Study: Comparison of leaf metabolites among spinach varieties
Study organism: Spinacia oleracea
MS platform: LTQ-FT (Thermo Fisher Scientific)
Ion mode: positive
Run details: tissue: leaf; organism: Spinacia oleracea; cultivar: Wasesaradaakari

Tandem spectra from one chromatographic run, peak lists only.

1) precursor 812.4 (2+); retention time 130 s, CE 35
mz: [667.1, 680.4, 681.2, 681.9, 724.0, 736.8, 737.7, 738.5, 789.5, 794.3, 795.0, 1165.6, 1166.6, 1167.5]
rel_int: [15, 22, 41, 8, 18, 28, 100, 13, 29, 7, 11, 8, 9, 12]

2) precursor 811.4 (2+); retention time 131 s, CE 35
mz: [665.8, 666.6, 680.1, 681.0, 722.4, 723.1, 736.6, 737.5, 788.1, 793.6, 1065.5, 1164.5, 1165.5, 1221.5]
rel_int: [7, 10, 51, 8, 6, 9, 100, 10, 19, 7, 7, 16, 11, 7]

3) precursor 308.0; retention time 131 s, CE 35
mz: [106.2, 175.0, 180.2, 202.0, 208.1, 209.2, 216.1, 223.0, 238.0, 244.1, 245.1, 266.0, 280.0]
rel_int: [1, 8, 3, 28, 7, 12, 3, 1, 3, 83, 12, 47, 100]

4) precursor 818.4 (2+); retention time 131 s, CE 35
mz: [665.9, 679.7, 680.3, 722.8, 736.0, 736.7, 744.2, 777.8, 778.4, 786.6, 800.8, 1065.4, 1164.5, 1221.6]
rel_int: [12, 33, 16, 9, 12, 62, 13, 32, 15, 100, 11, 14, 37, 11]

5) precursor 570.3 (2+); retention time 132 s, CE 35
mz: [408.2, 440.2, 449.4, 483.0, 492.1, 505.8, 506.5, 539.4, 540.0, 541.5, 548.2, 561.5, 872.4]
rel_int: [1, 2, 2, 5, 5, 5, 2, 4, 3, 100, 3, 11, 1]

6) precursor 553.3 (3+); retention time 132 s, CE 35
mz: [451.3, 457.2, 533.3, 538.4, 542.0, 575.3, 621.9, 632.0, 668.2, 676.5, 690.3, 691.0, 701.3, 732.8]
rel_int: [34, 51, 31, 30, 65, 74, 33, 100, 32, 59, 92, 70, 43, 29]

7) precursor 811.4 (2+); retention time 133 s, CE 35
mz: [666.5, 680.2, 681.0, 722.8, 728.1, 736.7, 737.4, 788.7, 793.6, 1066.5, 1164.4, 1165.5, 1221.5, 1222.5]
rel_int: [17, 51, 15, 19, 6, 100, 33, 29, 9, 8, 10, 21, 6, 9]

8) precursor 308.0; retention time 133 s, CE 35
mz: [175.0, 180.2, 202.0, 208.1, 209.1, 216.1, 223.0, 238.1, 244.1, 245.1, 265.9, 280.0]
rel_int: [7, 4, 27, 9, 9, 2, 2, 3, 79, 11, 49, 100]

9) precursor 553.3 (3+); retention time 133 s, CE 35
mz: [425.8, 481.2, 490.2, 520.1, 532.3, 538.6, 541.9, 575.4, 632.0, 673.3, 676.4, 681.6, 690.5, 701.5]
rel_int: [48, 24, 22, 19, 25, 26, 57, 47, 65, 22, 35, 25, 100, 26]

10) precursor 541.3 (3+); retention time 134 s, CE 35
mz: [404.7, 456.2, 482.1, 491.3, 497.8, 509.6, 525.7, 582.6, 626.3, 680.0, 736.5, 737.5, 808.3]
rel_int: [1, 2, 1, 11, 4, 9, 5, 2, 2, 5, 100, 2, 1]

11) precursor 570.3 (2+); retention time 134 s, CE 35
mz: [408.3, 449.0, 457.9, 483.0, 492.0, 505.8, 506.4, 539.4, 540.0, 541.5, 548.7, 561.5, 872.5]
rel_int: [2, 2, 1, 5, 6, 5, 2, 4, 3, 100, 2, 12, 1]

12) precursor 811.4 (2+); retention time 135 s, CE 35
mz: [666.3, 680.2, 681.0, 722.9, 728.0, 736.7, 737.5, 788.6, 794.0, 1066.4, 1164.5, 1165.5, 1166.6, 1222.6]
rel_int: [19, 49, 17, 19, 5, 100, 28, 19, 10, 7, 8, 19, 6, 10]

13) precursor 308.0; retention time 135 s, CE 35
mz: [106.2, 175.0, 180.2, 202.0, 208.2, 209.1, 216.1, 223.0, 238.0, 244.0, 245.1, 266.0, 280.0]
rel_int: [1, 9, 3, 24, 7, 8, 2, 2, 3, 91, 10, 47, 100]

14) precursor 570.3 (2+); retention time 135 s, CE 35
mz: [440.2, 449.1, 482.8, 483.5, 491.8, 492.4, 505.8, 506.4, 539.3, 540.0, 541.5, 548.4, 561.6, 872.4]
rel_int: [2, 3, 3, 2, 4, 2, 5, 2, 4, 2, 100, 2, 14, 1]

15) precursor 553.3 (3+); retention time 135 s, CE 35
mz: [451.3, 460.9, 529.2, 533.2, 538.5, 541.9, 575.5, 621.9, 631.7, 632.4, 681.6, 690.5, 701.6, 733.0]
rel_int: [24, 19, 19, 20, 34, 36, 53, 22, 37, 22, 21, 100, 19, 24]

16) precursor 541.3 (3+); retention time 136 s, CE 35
mz: [453.6, 456.3, 482.0, 491.3, 497.7, 498.3, 509.6, 510.3, 525.4, 526.1, 582.6, 679.9, 736.3, 737.0]
rel_int: [3, 3, 4, 22, 6, 2, 10, 10, 10, 4, 3, 11, 100, 80]

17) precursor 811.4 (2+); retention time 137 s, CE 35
mz: [666.1, 680.2, 681.0, 723.0, 728.5, 736.7, 737.5, 788.5, 793.9, 1066.5, 1164.5, 1165.5, 1166.6, 1222.6]
rel_int: [11, 40, 17, 12, 5, 100, 29, 22, 8, 7, 6, 17, 6, 7]

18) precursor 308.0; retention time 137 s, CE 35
mz: [106.1, 175.1, 180.1, 202.0, 208.0, 209.2, 216.0, 223.0, 238.0, 244.0, 245.1, 266.0, 280.0]
rel_int: [1, 9, 4, 27, 5, 9, 3, 3, 3, 91, 13, 51, 100]

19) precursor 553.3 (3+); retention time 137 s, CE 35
mz: [426.3, 457.0, 473.8, 533.4, 534.2, 541.9, 575.5, 621.9, 632.1, 676.5, 681.8, 690.5, 701.6, 733.2]
rel_int: [21, 24, 18, 16, 16, 42, 21, 18, 50, 23, 21, 100, 17, 31]

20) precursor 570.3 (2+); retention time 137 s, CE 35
mz: [408.3, 440.1, 449.1, 483.0, 492.0, 505.8, 506.4, 539.6, 541.5, 548.4, 561.6, 872.4]
rel_int: [1, 2, 2, 6, 5, 4, 2, 7, 100, 2, 12, 1]

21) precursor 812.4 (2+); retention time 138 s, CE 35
mz: [667.2, 680.5, 681.3, 723.3, 723.9, 736.8, 737.7, 738.4, 789.4, 794.8, 1067.5, 1165.5, 1166.6, 1167.5]
rel_int: [17, 32, 33, 9, 11, 21, 100, 14, 30, 12, 7, 8, 14, 11]

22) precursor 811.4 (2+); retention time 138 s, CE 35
mz: [665.8, 666.5, 680.1, 680.9, 722.3, 723.1, 736.6, 737.4, 788.2, 793.2, 1065.5, 1164.5, 1165.5, 1221.6]
rel_int: [7, 10, 54, 7, 6, 10, 100, 16, 17, 8, 7, 14, 12, 7]

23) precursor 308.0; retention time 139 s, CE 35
mz: [175.1, 180.2, 202.0, 208.2, 209.2, 216.1, 223.0, 238.0, 244.1, 245.1, 266.0, 280.0]
rel_int: [8, 3, 27, 8, 8, 2, 2, 2, 85, 13, 48, 100]

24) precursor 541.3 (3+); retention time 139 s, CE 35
mz: [456.3, 475.1, 482.0, 491.3, 497.8, 509.7, 525.6, 529.3, 533.4, 582.8, 626.3, 680.0, 736.5, 737.4]
rel_int: [2, 1, 1, 11, 5, 8, 5, 2, 1, 3, 2, 7, 100, 4]

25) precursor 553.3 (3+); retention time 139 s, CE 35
mz: [425.9, 451.5, 457.1, 481.4, 533.4, 541.8, 575.4, 621.9, 632.0, 676.4, 690.6, 701.3, 733.1, 747.1]
rel_int: [21, 20, 20, 17, 22, 32, 36, 23, 48, 34, 100, 20, 31, 16]

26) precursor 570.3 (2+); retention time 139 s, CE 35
mz: [408.2, 440.4, 449.1, 482.9, 492.1, 506.0, 539.3, 540.0, 541.5, 548.5, 561.6, 872.3]
rel_int: [2, 3, 2, 6, 7, 7, 4, 3, 100, 2, 11, 1]

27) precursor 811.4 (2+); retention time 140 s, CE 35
mz: [666.1, 679.8, 680.5, 722.7, 728.0, 736.3, 737.0, 788.1, 793.2, 1065.4, 1164.5, 1165.6, 1221.6, 1222.5]
rel_int: [22, 45, 54, 21, 9, 88, 100, 30, 10, 11, 26, 19, 12, 10]

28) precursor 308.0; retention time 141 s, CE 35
mz: [175.1, 180.2, 202.1, 208.1, 209.2, 216.0, 223.0, 238.1, 244.1, 245.1, 266.0, 280.0]
rel_int: [9, 3, 25, 8, 8, 2, 2, 2, 82, 13, 48, 100]

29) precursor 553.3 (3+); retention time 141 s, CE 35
mz: [456.9, 527.9, 529.6, 532.2, 541.7, 575.5, 608.1, 622.2, 630.8, 631.8, 676.2, 677.0, 690.6, 701.3]
rel_int: [34, 20, 20, 28, 23, 43, 27, 27, 20, 60, 23, 20, 100, 31]

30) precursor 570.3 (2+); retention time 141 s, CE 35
mz: [408.3, 440.6, 449.5, 482.9, 483.5, 492.0, 506.0, 539.6, 541.5, 542.4, 548.3, 561.5, 562.5, 872.4]
rel_int: [3, 1, 2, 4, 3, 5, 7, 8, 100, 10, 1, 14, 2, 1]

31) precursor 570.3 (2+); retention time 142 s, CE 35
mz: [408.2, 440.1, 449.0, 483.0, 491.8, 492.4, 505.8, 506.4, 539.6, 541.5, 548.5, 561.5, 872.5]
rel_int: [2, 2, 2, 5, 2, 2, 5, 4, 7, 100, 2, 12, 1]

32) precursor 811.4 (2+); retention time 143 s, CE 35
mz: [666.1, 680.1, 681.0, 722.7, 736.6, 737.4, 788.1, 793.3, 1065.4, 1066.4, 1164.6, 1165.6, 1221.6, 1222.5]
rel_int: [15, 54, 11, 15, 100, 18, 14, 8, 6, 6, 14, 14, 5, 5]

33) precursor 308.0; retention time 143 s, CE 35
mz: [175.0, 180.1, 202.1, 208.1, 209.2, 216.2, 223.1, 238.1, 244.1, 245.1, 266.0, 280.0]
rel_int: [10, 3, 29, 7, 9, 2, 3, 3, 87, 13, 50, 100]

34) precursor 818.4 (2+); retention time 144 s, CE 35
mz: [666.0, 679.9, 687.7, 722.6, 736.2, 736.9, 777.5, 778.2, 786.6, 801.0, 1065.5, 1164.5, 1165.6, 1221.5]
rel_int: [16, 50, 11, 12, 39, 26, 14, 36, 100, 17, 17, 30, 17, 13]

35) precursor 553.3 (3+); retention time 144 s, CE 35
mz: [425.9, 457.1, 533.6, 542.1, 575.4, 621.9, 632.0, 676.3, 677.0, 681.9, 690.6, 701.6, 733.1, 747.0]
rel_int: [22, 21, 16, 20, 40, 24, 48, 17, 18, 18, 100, 31, 21, 20]

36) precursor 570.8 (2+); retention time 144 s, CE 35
mz: [408.4, 440.1, 449.0, 483.1, 492.0, 506.0, 539.5, 540.5, 541.5, 542.4, 548.5, 561.6, 562.4, 872.4]
rel_int: [2, 2, 1, 5, 6, 7, 5, 1, 100, 9, 1, 10, 2, 2]

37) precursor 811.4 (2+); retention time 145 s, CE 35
mz: [666.2, 680.2, 681.0, 722.8, 736.7, 737.5, 788.3, 788.9, 793.7, 1066.5, 1164.5, 1165.5, 1166.6, 1222.6]
rel_int: [18, 57, 13, 14, 100, 30, 17, 7, 12, 8, 12, 15, 5, 7]

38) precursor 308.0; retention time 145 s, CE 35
mz: [175.1, 180.0, 202.0, 208.2, 209.2, 216.2, 223.1, 238.1, 244.0, 245.2, 266.0, 280.0]
rel_int: [9, 3, 33, 7, 12, 3, 2, 4, 86, 14, 51, 100]

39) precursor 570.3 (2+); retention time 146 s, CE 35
mz: [408.4, 440.2, 449.0, 483.0, 491.8, 492.4, 505.8, 506.4, 539.3, 540.0, 541.5, 548.5, 561.5, 872.4]
rel_int: [3, 2, 2, 6, 2, 2, 5, 3, 4, 3, 100, 2, 14, 1]

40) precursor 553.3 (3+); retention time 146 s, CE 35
mz: [425.9, 451.4, 533.6, 541.9, 575.3, 621.7, 622.6, 631.9, 676.2, 676.8, 690.5, 701.6, 732.9, 747.2]
rel_int: [22, 18, 26, 47, 25, 19, 16, 63, 23, 19, 100, 40, 24, 22]

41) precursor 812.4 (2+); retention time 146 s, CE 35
mz: [666.6, 667.5, 680.5, 681.4, 723.2, 724.0, 736.8, 737.7, 738.5, 789.4, 794.9, 1165.7, 1166.6, 1167.5]
rel_int: [9, 8, 34, 35, 10, 11, 26, 100, 11, 24, 7, 11, 10, 11]

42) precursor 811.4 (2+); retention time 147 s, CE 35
mz: [666.5, 680.2, 680.9, 722.8, 723.5, 736.7, 737.5, 788.2, 793.7, 1066.5, 1164.7, 1165.6, 1221.7, 1222.6]
rel_int: [16, 58, 10, 13, 6, 100, 34, 14, 11, 8, 10, 19, 6, 7]

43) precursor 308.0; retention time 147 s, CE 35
mz: [175.1, 180.1, 202.0, 208.1, 209.2, 216.1, 223.1, 238.1, 244.1, 245.2, 265.9, 280.0]
rel_int: [9, 3, 31, 8, 9, 2, 2, 3, 98, 12, 48, 100]

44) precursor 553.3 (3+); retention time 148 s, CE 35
mz: [481.3, 529.4, 531.9, 533.6, 542.0, 575.5, 621.8, 631.9, 676.4, 690.6, 691.4, 701.5, 733.5, 747.0]
rel_int: [28, 20, 21, 23, 38, 28, 18, 66, 40, 100, 22, 21, 20, 20]

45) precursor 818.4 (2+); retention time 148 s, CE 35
mz: [472.2, 665.9, 680.0, 722.6, 736.5, 744.2, 777.8, 778.5, 786.5, 800.8, 1065.4, 1164.5, 1165.5, 1221.5]
rel_int: [13, 15, 66, 17, 65, 12, 53, 17, 100, 18, 21, 48, 14, 18]

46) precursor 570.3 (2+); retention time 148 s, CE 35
mz: [408.5, 440.1, 449.1, 458.1, 482.8, 483.5, 491.9, 506.0, 539.4, 540.1, 541.3, 542.0, 561.3, 562.0]
rel_int: [4, 5, 2, 2, 4, 5, 8, 10, 8, 4, 100, 85, 14, 13]

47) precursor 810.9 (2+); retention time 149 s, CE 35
mz: [666.1, 679.8, 680.4, 722.5, 727.7, 736.5, 737.4, 788.1, 793.6, 994.3, 1065.4, 1164.6, 1165.5, 1221.5]
rel_int: [17, 31, 19, 15, 5, 100, 4, 15, 7, 5, 9, 17, 10, 8]

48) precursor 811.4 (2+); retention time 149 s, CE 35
mz: [666.1, 680.1, 680.9, 722.7, 736.4, 737.0, 788.2, 793.2, 794.0, 1065.5, 1164.5, 1165.5, 1221.6, 1222.6]
rel_int: [24, 87, 15, 23, 100, 93, 31, 11, 9, 13, 27, 18, 9, 8]

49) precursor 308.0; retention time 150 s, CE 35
mz: [175.0, 180.2, 195.0, 202.0, 208.1, 209.2, 216.0, 223.1, 238.1, 244.0, 245.1, 265.9, 280.0]
rel_int: [11, 3, 1, 27, 7, 9, 2, 4, 3, 88, 12, 53, 100]

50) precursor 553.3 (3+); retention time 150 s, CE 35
mz: [425.9, 518.6, 532.4, 533.5, 538.4, 542.0, 575.5, 621.8, 630.8, 632.0, 676.4, 690.5, 701.7, 733.4]
rel_int: [33, 16, 14, 15, 19, 52, 45, 28, 14, 50, 38, 100, 18, 23]

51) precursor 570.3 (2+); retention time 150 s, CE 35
mz: [408.5, 440.3, 449.1, 483.0, 491.8, 492.5, 505.7, 506.3, 539.3, 540.0, 541.5, 548.4, 561.5, 872.4]
rel_int: [2, 2, 2, 6, 4, 1, 6, 3, 5, 2, 100, 2, 13, 2]

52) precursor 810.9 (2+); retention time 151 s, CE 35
mz: [666.1, 679.8, 680.4, 722.6, 728.0, 736.5, 787.9, 788.6, 793.1, 1065.4, 1164.5, 1165.6, 1221.6, 1222.5]
rel_int: [15, 33, 25, 15, 5, 100, 12, 6, 7, 7, 17, 10, 7, 5]

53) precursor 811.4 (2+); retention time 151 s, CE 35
mz: [666.1, 680.2, 681.0, 722.9, 728.0, 736.7, 737.5, 788.4, 793.6, 1066.4, 1164.5, 1165.5, 1166.6, 1222.6]
rel_int: [13, 59, 18, 16, 7, 100, 37, 23, 13, 7, 6, 19, 7, 8]

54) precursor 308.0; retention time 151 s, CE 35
mz: [175.0, 180.1, 202.0, 208.2, 209.2, 216.2, 223.0, 238.0, 244.0, 245.1, 266.0, 280.0]
rel_int: [10, 3, 30, 6, 10, 3, 2, 3, 90, 13, 52, 100]

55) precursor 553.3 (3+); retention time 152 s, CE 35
mz: [457.7, 504.7, 510.3, 527.7, 531.9, 575.9, 580.5, 622.5, 631.8, 632.8, 676.8, 690.3, 691.1, 733.0]
rel_int: [39, 27, 33, 49, 36, 27, 36, 30, 39, 42, 44, 74, 100, 32]

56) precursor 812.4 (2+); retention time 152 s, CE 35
mz: [666.6, 667.3, 680.2, 681.2, 682.0, 724.0, 736.7, 737.7, 738.5, 789.4, 794.7, 1165.5, 1166.6, 1167.6]
rel_int: [8, 6, 15, 49, 8, 12, 25, 100, 12, 23, 13, 9, 12, 10]

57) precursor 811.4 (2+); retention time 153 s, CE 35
mz: [666.4, 680.3, 722.7, 723.4, 728.0, 736.9, 788.3, 788.9, 793.5, 1066.5, 1164.6, 1165.5, 1166.6, 1222.6]
rel_int: [7, 51, 12, 6, 6, 100, 12, 7, 9, 6, 7, 16, 4, 7]

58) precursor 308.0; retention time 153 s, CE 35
mz: [175.1, 180.2, 202.1, 208.1, 209.2, 216.1, 223.1, 238.1, 244.1, 245.1, 266.0, 280.0]
rel_int: [9, 4, 31, 9, 10, 3, 3, 3, 90, 13, 54, 100]

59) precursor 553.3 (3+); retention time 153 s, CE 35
mz: [426.0, 457.2, 533.6, 538.3, 541.8, 575.4, 622.0, 632.0, 676.5, 681.7, 690.5, 701.5, 733.1, 747.0]
rel_int: [20, 16, 18, 23, 29, 48, 16, 50, 42, 15, 100, 27, 23, 17]

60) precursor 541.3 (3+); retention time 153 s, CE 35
mz: [453.7, 482.2, 491.3, 497.9, 509.7, 525.6, 555.3, 582.8, 626.2, 679.8, 680.4, 736.5, 737.4, 808.3]
rel_int: [1, 2, 13, 5, 8, 5, 1, 2, 2, 5, 2, 100, 4, 2]

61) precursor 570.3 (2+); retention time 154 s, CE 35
mz: [408.4, 440.4, 449.1, 483.1, 492.0, 506.0, 506.8, 515.0, 539.5, 540.4, 541.5, 542.5, 548.6, 561.6]
rel_int: [4, 1, 2, 4, 6, 8, 1, 1, 7, 2, 100, 10, 1, 12]

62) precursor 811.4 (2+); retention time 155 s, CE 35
mz: [666.4, 680.2, 681.0, 722.8, 723.4, 736.7, 737.5, 788.5, 794.1, 1066.5, 1164.6, 1165.5, 1166.6, 1222.5]
rel_int: [20, 48, 21, 16, 5, 100, 30, 25, 9, 8, 8, 25, 6, 9]

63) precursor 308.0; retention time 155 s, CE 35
mz: [175.0, 180.1, 202.0, 208.1, 209.1, 216.2, 223.1, 238.0, 240.0, 244.1, 245.2, 266.0, 280.0]
rel_int: [8, 3, 29, 6, 9, 2, 2, 3, 1, 83, 12, 47, 100]

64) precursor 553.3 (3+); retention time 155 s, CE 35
mz: [425.9, 481.1, 533.7, 541.5, 542.2, 575.4, 621.8, 632.0, 676.3, 677.0, 681.7, 690.5, 701.5, 747.0]
rel_int: [23, 17, 22, 17, 21, 40, 29, 47, 20, 20, 18, 100, 31, 16]

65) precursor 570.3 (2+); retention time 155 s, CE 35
mz: [408.4, 440.1, 449.0, 483.0, 492.0, 506.0, 515.1, 539.6, 541.5, 548.4, 561.5, 872.4]
rel_int: [3, 2, 2, 6, 5, 8, 1, 7, 100, 2, 12, 1]

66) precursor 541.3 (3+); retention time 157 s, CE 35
mz: [404.8, 456.2, 474.7, 482.2, 491.4, 497.8, 509.5, 510.1, 525.5, 626.4, 680.0, 727.9, 736.4, 737.1]
rel_int: [2, 2, 2, 4, 21, 9, 9, 5, 8, 5, 7, 2, 100, 57]

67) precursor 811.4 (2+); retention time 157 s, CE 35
mz: [666.4, 680.2, 680.9, 723.1, 736.8, 737.4, 788.3, 789.1, 793.6, 1066.5, 1164.6, 1165.6, 1166.4, 1222.6]
rel_int: [29, 53, 22, 16, 100, 28, 24, 7, 11, 9, 14, 25, 5, 13]

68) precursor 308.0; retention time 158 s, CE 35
mz: [175.1, 180.1, 202.1, 208.1, 209.2, 216.1, 223.2, 238.1, 244.1, 245.1, 265.9, 280.0]
rel_int: [8, 5, 28, 6, 9, 2, 3, 2, 90, 16, 50, 100]

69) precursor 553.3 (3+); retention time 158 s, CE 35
mz: [426.0, 457.1, 531.9, 533.3, 538.5, 541.6, 542.4, 575.6, 622.2, 632.0, 690.6, 691.6, 701.5, 733.1]
rel_int: [29, 18, 18, 23, 19, 20, 26, 29, 19, 56, 100, 17, 17, 18]

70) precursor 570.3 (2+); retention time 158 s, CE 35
mz: [408.2, 440.1, 449.0, 483.0, 492.0, 505.8, 506.5, 515.0, 539.6, 540.5, 541.3, 541.9, 561.6, 562.5]
rel_int: [3, 2, 3, 8, 8, 7, 6, 2, 10, 3, 100, 81, 24, 2]

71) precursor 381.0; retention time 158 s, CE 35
mz: [312.0, 313.0]
rel_int: [33, 100]

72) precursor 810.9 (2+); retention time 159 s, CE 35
mz: [666.0, 680.0, 680.8, 722.6, 727.8, 736.6, 788.1, 792.9, 1065.5, 1066.4, 1164.6, 1165.5, 1221.5, 1222.5]
rel_int: [15, 51, 3, 13, 5, 100, 20, 6, 8, 4, 20, 7, 9, 4]

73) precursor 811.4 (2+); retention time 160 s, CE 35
mz: [666.5, 680.4, 722.8, 723.5, 728.0, 736.9, 788.3, 789.1, 793.5, 1066.5, 1164.5, 1165.5, 1166.6, 1222.6]
rel_int: [11, 42, 7, 5, 6, 100, 11, 4, 5, 6, 6, 14, 4, 8]

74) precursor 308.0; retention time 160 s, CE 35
mz: [106.2, 175.1, 180.2, 202.0, 208.1, 209.2, 216.2, 223.1, 238.1, 244.0, 245.1, 266.0, 280.0]
rel_int: [1, 9, 4, 31, 10, 11, 3, 2, 1, 88, 14, 52, 100]

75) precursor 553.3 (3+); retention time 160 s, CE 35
mz: [425.8, 451.4, 457.0, 538.5, 541.8, 575.2, 575.9, 621.8, 632.0, 676.6, 681.5, 690.5, 701.3, 732.8]
rel_int: [17, 15, 19, 21, 29, 20, 22, 21, 36, 22, 16, 100, 20, 17]

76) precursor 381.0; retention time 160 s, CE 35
mz: [312.0, 313.0]
rel_int: [33, 100]

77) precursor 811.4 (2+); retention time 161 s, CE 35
mz: [666.3, 680.2, 680.9, 723.0, 728.6, 736.8, 737.5, 788.5, 794.0, 1066.4, 1164.5, 1165.6, 1166.6, 1222.5]
rel_int: [17, 54, 19, 17, 6, 100, 33, 22, 8, 9, 8, 19, 5, 7]

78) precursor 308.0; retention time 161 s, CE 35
mz: [175.1, 180.2, 202.1, 208.2, 209.2, 216.1, 223.1, 238.1, 244.1, 245.1, 266.0, 280.0]
rel_int: [9, 3, 28, 8, 7, 2, 2, 3, 91, 11, 51, 100]

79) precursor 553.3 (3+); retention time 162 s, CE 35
mz: [426.6, 451.4, 456.9, 466.6, 529.9, 532.4, 575.3, 632.6, 647.9, 676.5, 681.8, 690.0, 690.9, 733.0]
rel_int: [33, 30, 33, 100, 40, 30, 77, 35, 36, 70, 37, 78, 93, 43]

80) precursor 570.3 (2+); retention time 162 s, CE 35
mz: [408.2, 440.4, 448.7, 449.3, 458.0, 483.0, 492.0, 505.8, 506.5, 539.6, 541.5, 548.2, 561.6, 872.4]
rel_int: [2, 2, 1, 1, 1, 6, 5, 5, 2, 7, 100, 2, 13, 1]

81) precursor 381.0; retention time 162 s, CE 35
mz: [312.0, 313.0]
rel_int: [34, 100]

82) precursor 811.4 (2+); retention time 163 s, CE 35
mz: [666.2, 679.8, 680.4, 722.7, 736.4, 737.0, 788.2, 789.0, 793.6, 1066.5, 1164.5, 1165.5, 1221.6, 1222.5]
rel_int: [16, 15, 51, 15, 41, 100, 17, 6, 14, 9, 10, 20, 5, 7]

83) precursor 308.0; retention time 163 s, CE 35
mz: [175.1, 180.1, 202.0, 208.2, 209.2, 216.2, 223.1, 238.1, 240.2, 244.0, 245.1, 266.0, 280.0]
rel_int: [8, 3, 27, 7, 9, 1, 2, 4, 1, 82, 11, 49, 100]

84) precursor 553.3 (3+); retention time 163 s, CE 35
mz: [426.0, 457.2, 532.2, 541.7, 542.4, 547.4, 575.4, 576.0, 632.1, 676.4, 690.2, 691.1, 702.0, 733.2]
rel_int: [31, 47, 21, 29, 25, 21, 28, 25, 100, 34, 94, 74, 43, 34]

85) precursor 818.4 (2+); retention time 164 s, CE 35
mz: [665.8, 680.0, 722.2, 736.5, 777.8, 778.5, 786.5, 800.8, 801.5, 1065.4, 1164.5, 1165.6, 1221.5, 1358.6]
rel_int: [15, 64, 14, 67, 41, 18, 100, 16, 11, 16, 41, 15, 16, 10]

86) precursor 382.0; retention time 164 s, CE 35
mz: [312.1, 313.9]
rel_int: [1, 100]

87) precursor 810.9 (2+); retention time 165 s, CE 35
mz: [665.9, 680.1, 681.1, 722.2, 722.9, 736.5, 737.3, 787.8, 788.6, 793.3, 1065.6, 1164.5, 1165.5, 1221.5]
rel_int: [7, 54, 6, 8, 6, 100, 14, 13, 13, 11, 9, 19, 9, 7]

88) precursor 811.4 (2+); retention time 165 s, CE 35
mz: [666.2, 680.2, 680.9, 722.8, 723.7, 736.9, 788.3, 789.1, 793.6, 1066.6, 1164.4, 1165.5, 1166.6, 1222.6]
rel_int: [11, 43, 13, 13, 5, 100, 11, 6, 8, 8, 7, 14, 6, 5]

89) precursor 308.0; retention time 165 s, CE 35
mz: [175.0, 180.2, 202.1, 208.1, 209.2, 216.1, 223.1, 238.1, 244.1, 245.1, 266.0, 280.0]
rel_int: [7, 4, 32, 7, 7, 2, 3, 3, 82, 12, 51, 100]

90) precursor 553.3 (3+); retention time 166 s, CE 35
mz: [425.9, 457.2, 481.1, 520.4, 527.8, 538.5, 575.6, 622.8, 631.8, 669.4, 676.7, 681.4, 690.7, 747.8]
rel_int: [36, 23, 35, 23, 23, 27, 46, 27, 19, 19, 27, 24, 100, 18]

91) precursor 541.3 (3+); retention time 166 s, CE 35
mz: [453.6, 456.1, 475.0, 482.0, 491.3, 497.8, 509.6, 525.5, 582.9, 626.4, 679.7, 680.5, 736.2, 736.9]
rel_int: [3, 2, 3, 3, 19, 6, 11, 7, 3, 3, 5, 3, 100, 56]
